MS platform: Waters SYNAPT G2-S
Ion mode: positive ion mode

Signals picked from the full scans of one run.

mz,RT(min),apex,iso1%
371.230,0.85,3.3e2,-
268.000,0.85,3.1e2,-
359.239,0.85,2.0e2,-
259.281,0.91,5.1e2,-
823.742,0.91,3.9e2,-
837.762,0.91,3.9e2,-
174.090,0.91,3.2e2,-
763.218,0.99,1.1e3,-
289.141,0.99,6.4e2,-
836.762,0.99,4.3e2,-
838.223,0.99,3.8e2,-
485.300,0.99,3.3e2,-
234.185,1.05,4.6e2,-
123.055,1.05,3.9e2,-
391.341,1.05,2.9e2,-
329.207,1.97,1.8e3,-
506.314,1.97,1.6e3,-
168.113,1.97,1.6e3,-
473.262,2.03,1.8e3,-
430.241,2.03,1.8e3,-
316.210,2.03,1.8e3,-
663.448,2.03,1.7e3,-
309.217,2.03,1.6e3,-
847.524,2.03,1.3e3,-
829.561,2.09,1.7e3,-
423.328,2.09,1.6e3,-
661.489,2.09,1.5e3,-
537.163,2.09,1.4e3,-
755.535,2.09,1.1e3,-
595.366,2.09,9.9e2,-
122.024,2.18,1.5e3,-
788.532,2.18,1.2e3,-
357.012,2.18,1.2e3,-
725.226,2.24,1.5e3,-
103.956,2.24,1.3e3,-
802.542,2.24,1.0e3,-
108.045,2.32,1.7e3,-
445.290,2.32,1.2e3,-
818.513,2.32,1.2e3,-
803.239,2.32,1.2e3,-
537.267,2.32,9.5e2,-
793.549,2.32,9.3e2,-
826.535,2.38,1.3e3,-
726.227,2.38,1.3e3,75
786.498,2.38,1.3e3,-
769.543,2.38,1.1e3,-
818.625,2.38,1.1e3,-
838.603,2.38,1.1e3,-
698.440,2.38,1.1e3,-
357.066,2.38,9.7e2,-
371.063,2.38,9.6e2,-
336.239,2.38,9.6e2,-
792.579,2.38,7.8e2,-
209.172,2.46,1.8e3,-
841.621,2.46,1.7e3,-
836.609,2.46,1.6e3,-
646.404,2.46,1.5e3,-
558.246,2.46,1.3e3,-
741.521,2.46,1.1e3,-
763.213,2.46,1.0e3,-
429.087,2.46,9.6e2,-
555.351,2.52,1.7e3,-
751.228,2.52,1.7e3,48
175.126,2.52,1.6e3,-
620.389,2.52,1.3e3,-
511.324,2.52,1.1e3,-
520.299,2.52,1.0e3,-
607.378,2.52,8.5e2,-
416.035,2.52,7.9e2,-
621.393,2.58,1.6e3,-
489.313,2.58,1.3e3,-
124.025,2.58,1.1e3,-
522.287,2.58,1.1e3,-
486.501,2.58,1.0e3,-
363.140,2.58,9.9e2,-
266.998,2.58,9.0e2,-
323.195,2.58,7.5e2,-
539.255,2.58,6.7e2,-
688.201,2.66,1.8e3,-
400.339,2.66,1.5e3,-
650.397,2.66,1.5e3,-
112.087,2.66,1.2e3,-
517.330,2.66,9.6e2,-
255.174,2.66,6.7e2,-
136.087,2.72,1.2e3,-
512.264,2.72,8.7e2,-
576.328,2.80,1.1e3,-
159.008,2.86,1.4e3,-
560.238,2.86,1.4e3,-
666.138,2.86,1.3e3,-
618.314,2.86,1.0e3,-
398.324,2.86,9.6e2,-
375.214,2.86,9.2e2,-
579.235,2.95,8.3e2,-
614.275,2.95,7.5e2,-
273.166,3.01,1.2e3,-
209.201,3.01,6.3e2,-
258.278,3.07,1.4e3,-
612.301,3.07,8.9e2,-
523.300,3.07,7.8e2,-
477.309,3.07,5.7e2,-
465.260,3.15,1.5e3,-
192.138,3.15,1.4e3,-
334.337,3.15,1.2e3,-
234.148,3.15,9.8e2,-
832.589,3.15,9.3e2,-
515.535,3.15,7.3e2,-
219.187,3.15,6.6e2,-
125.000,3.21,1.8e3,-
504.341,3.21,1.5e3,-
571.348,3.21,1.4e3,-
363.215,3.21,1.4e3,-
459.281,3.21,1.3e3,-
133.064,3.21,1.2e3,-
326.965,3.21,1.1e3,-
550.383,3.21,9.8e2,-
387.285,3.21,9.1e2,-
268.264,3.21,7.5e2,-
237.196,3.21,7.5e2,-
221.084,3.21,7.4e2,-
224.127,3.21,7.4e2,-
316.247,3.29,1.7e3,-
362.275,3.29,1.7e3,-
567.323,3.29,1.3e3,-
326.377,3.29,1.2e3,-
504.305,3.29,1.1e3,-
542.266,3.29,9.2e2,-
120.081,3.29,8.6e2,-
201.163,3.29,7.6e2,-
177.128,3.29,6.7e2,-
503.104,3.29,6.6e2,-
506.357,3.35,1.8e3,-
194.108,3.35,1.7e3,-
442.351,3.35,1.6e3,-
115.054,3.35,1.6e3,-
484.277,3.35,1.5e3,-
251.179,3.35,1.2e3,-
538.383,3.35,1.2e3,-
359.257,3.35,1.2e3,-
632.400,3.35,1.0e3,-
451.268,3.35,9.6e2,-
185.096,3.35,8.9e2,-
265.193,3.35,8.6e2,-
152.107,3.35,7.2e2,-
536.267,3.43,1.7e3,-
508.337,3.43,1.6e3,-
540.277,3.43,1.5e3,-
440.335,3.43,1.3e3,-
173.133,3.43,1.2e3,-
475.220,3.43,1.2e3,-
459.246,3.43,1.1e3,-
180.090,3.43,1.1e3,-
564.244,3.43,1.0e3,-
314.231,3.43,9.5e2,-
386.280,3.43,8.6e2,-
175.112,3.43,8.3e2,-
558.252,3.43,8.3e2,-
236.152,3.43,8.1e2,-
508.371,3.43,7.7e2,-
399.249,3.43,6.9e2,-
210.184,3.43,5.9e2,-
149.095,3.43,4.6e2,-
151.061,3.49,1.7e3,-
241.158,3.49,1.7e3,-
229.157,3.49,1.6e3,-
185.076,3.49,1.5e3,-
532.278,3.49,1.5e3,-
239.105,3.49,1.5e3,-
131.086,3.49,1.2e3,-
118.066,3.49,1.2e3,-
476.309,3.49,1.1e3,-
161.132,3.49,1.1e3,-
802.236,3.49,1.1e3,-
168.093,3.49,1.0e3,-
154.077,3.49,9.3e2,-
192.081,3.49,8.6e2,-
416.335,3.49,8.4e2,-
710.204,3.49,7.9e2,-
105.070,3.49,7.8e2,-
300.126,3.49,7.3e2,-
291.208,3.49,7.1e2,-
175.147,3.49,6.9e2,-
253.158,3.49,6.3e2,-
579.237,3.49,6.3e2,-
261.163,3.49,6.2e2,-
239.178,3.55,1.7e3,-
195.116,3.55,1.6e3,-
613.179,3.55,1.6e3,-
722.502,3.55,1.2e3,-
536.322,3.55,1.1e3,-
464.313,3.55,1.0e3,-
341.304,3.55,9.6e2,-
266.999,3.55,8.7e2,-
452.275,3.55,7.9e2,-
187.148,3.55,7.4e2,-
219.116,3.55,7.4e2,-
400.232,3.55,7.1e2,-
189.127,3.55,7.1e2,-
125.071,3.55,5.9e2,-
193.101,3.63,1.8e3,-
458.470,3.63,1.7e3,-
249.163,3.63,1.5e3,-
468.305,3.63,1.3e3,-
327.197,3.63,1.1e3,-
346.309,3.63,7.5e2,-
191.086,3.63,6.4e2,-
314.141,3.63,6.1e2,-
514.532,3.69,1.8e3,-
168.081,3.69,1.6e3,-
463.302,3.69,1.1e3,-
783.394,3.78,1.8e3,-
288.216,3.78,1.8e3,-
462.297,3.78,1.2e3,-
476.274,3.78,9.6e2,-
502.253,3.78,9.5e2,-
153.139,3.84,1.6e3,-
623.500,3.84,1.6e3,-
352.157,3.84,1.1e3,-
357.011,3.84,1.1e3,-
538.161,3.84,9.2e2,-
309.214,3.84,9.0e2,-
603.528,3.84,8.5e2,-
808.511,3.84,7.6e2,-
195.157,3.84,7.3e2,-
709.124,3.84,5.5e2,-
356.263,3.92,1.1e3,-
158.154,3.92,8.5e2,-
136.048,3.92,8.1e2,-
152.022,3.92,7.5e2,-
175.988,3.92,6.6e2,-
652.165,3.92,6.5e2,-
113.035,3.98,1.9e3,-
221.133,3.98,1.0e3,-
452.279,3.98,9.7e2,-
483.291,3.98,7.2e2,-
368.423,3.98,6.7e2,-
835.526,3.98,4.8e2,-
149.024,4.04,1.5e3,-
650.163,4.04,1.3e3,-
156.092,4.04,1.2e3,-
836.276,4.04,1.2e3,-
343.043,4.04,1.1e3,-
320.987,4.04,1.1e3,-
502.258,4.04,1.0e3,-
149.046,4.04,1.0e3,-
798.313,4.04,8.7e2,-
140.107,4.04,7.6e2,-
258.109,4.04,7.5e2,-
693.176,4.04,6.6e2,-
596.207,4.04,5.9e2,-
112.051,4.12,1.5e3,-
310.200,4.12,1.4e3,-
147.117,4.12,1.2e3,-
708.127,4.12,1.1e3,-
243.174,4.12,1.0e3,-
294.206,4.12,7.0e2,-
328.206,4.12,4.8e2,-
102.092,4.12,4.6e2,-
310.147,4.18,1.7e3,-
521.271,4.18,1.1e3,-
395.254,4.18,1.1e3,-
170.107,4.18,1.0e3,-
226.143,4.18,7.3e2,-
289.139,4.18,7.0e2,-
210.185,4.18,6.5e2,-
444.255,4.18,6.3e2,-
192.093,4.18,6.3e2,-
181.134,4.18,5.5e2,-
360.273,4.26,1.5e3,-
518.232,4.26,1.4e3,-
129.069,4.26,1.3e3,-
466.262,4.26,1.3e3,-
484.247,4.26,1.3e3,-
420.220,4.26,1.2e3,-
265.193,4.26,1.2e3,-
281.189,4.26,1.1e3,-
368.187,4.26,1.1e3,-
184.121,4.26,1.1e3,-
279.209,4.26,1.0e3,-
484.282,4.26,1.0e3,-
196.124,4.26,9.5e2,-
133.101,4.26,9.3e2,-
207.032,4.26,8.6e2,-
124.025,4.26,8.2e2,-
416.035,4.26,8.2e2,-
664.456,4.26,8.1e2,-
187.112,4.26,7.9e2,-
652.405,4.26,5.9e2,-
382.202,4.26,5.0e2,-
673.340,4.26,4.8e2,-
380.190,4.26,4.5e2,-
127.054,4.26,4.2e2,-
295.205,4.32,1.9e3,-
145.101,4.32,1.8e3,-
253.194,4.32,1.8e3,-
241.194,4.32,1.8e3,-
277.194,4.32,1.7e3,-
295.240,4.32,1.6e3,-
297.045,4.32,1.2e3,-
537.243,4.32,1.1e3,-
255.174,4.32,1.0e3,-
274.201,4.32,9.5e2,-
212.152,4.32,8.7e2,-
194.109,4.40,1.9e3,-
803.242,4.40,1.2e3,-
221.131,4.40,1.0e3,-
198.967,4.40,3.9e2,-
782.143,4.46,1.6e3,32
137.212,4.46,7.9e2,-
137.168,4.46,6.8e2,-
358.257,4.46,6.1e2,-
182.106,4.46,6.0e2,-
137.030,4.46,5.1e2,-
137.341,4.52,1.3e3,-
137.354,4.52,1.1e3,-
137.276,4.52,9.6e2,-
343.992,4.52,7.5e2,-
139.123,4.52,5.8e2,-
585.280,4.52,5.4e2,-
752.231,4.52,5.0e2,-
725.224,4.60,1.5e3,68
135.066,4.60,1.3e3,-
137.322,4.60,9.6e2,-
196.983,4.60,8.1e2,-
137.328,4.60,7.9e2,-
137.273,4.60,7.7e2,-
317.224,4.60,4.8e2,-
268.978,4.60,4.8e2,-
212.957,4.66,1.6e3,-
342.225,4.66,1.2e3,-
543.315,4.66,1.0e3,-
137.303,4.66,1.0e3,-
173.071,4.66,1.0e3,-
137.150,4.66,7.2e2,-
137.132,4.66,6.3e2,-
336.170,4.66,4.8e2,-
130.066,4.66,3.2e2,-
596.296,4.74,1.7e3,-
710.124,4.74,5.0e2,-
191.056,4.74,4.9e2,-
330.226,4.80,1.4e3,-
268.262,4.80,9.5e2,-
152.107,4.80,8.6e2,-
228.101,4.80,7.3e2,-
343.294,4.80,5.9e2,-
137.138,4.80,5.2e2,-
415.250,4.80,4.6e2,-
327.077,4.80,4.4e2,-
201.112,4.88,1.3e3,-
152.057,4.88,1.1e3,-
283.174,4.88,9.1e2,-
346.309,4.88,8.4e2,-
476.305,4.88,7.2e2,-
243.943,4.88,6.7e2,-
242.284,4.88,5.8e2,-
371.063,4.94,9.3e2,-
206.117,4.94,9.3e2,-
227.183,4.94,8.1e2,-
613.187,4.94,6.9e2,-
614.176,4.94,6.1e2,-
391.283,5.00,1.7e3,-
356.069,5.00,1.5e3,-
342.042,5.00,1.3e3,-
395.045,5.00,1.1e3,-
416.035,5.00,9.1e2,-
358.979,5.00,7.4e2,-
324.986,5.00,6.5e2,-
411.981,5.00,5.5e2,-
137.299,5.00,4.5e2,-
172.097,5.08,1.8e3,-
497.058,5.08,1.8e3,-
126.092,5.08,1.6e3,-
393.049,5.08,1.3e3,-
424.304,5.08,1.0e3,-
179.040,5.08,9.8e2,-
283.049,5.08,9.3e2,-
464.983,5.08,9.0e2,-
154.072,5.08,7.6e2,-
360.977,5.08,6.8e2,-
413.981,5.08,5.3e2,-
195.157,5.08,4.9e2,-
280.192,5.08,4.3e2,-
357.066,5.13,1.1e3,-
342.017,5.13,8.7e2,-
519.985,5.13,8.4e2,-
214.253,5.13,7.1e2,-
271.168,5.13,6.6e2,-
597.302,5.13,6.4e2,-
473.322,5.13,6.2e2,-
429.258,5.13,5.9e2,-
328.210,5.13,5.2e2,-
363.310,5.13,4.9e2,-
644.495,5.13,3.8e2,-
430.085,5.13,3.1e2,-
666.381,5.21,1.8e3,52
341.017,5.21,1.8e3,-
837.232,5.21,1.4e3,39
282.051,5.21,1.2e3,-
212.237,5.21,9.7e2,-
445.232,5.21,7.5e2,-
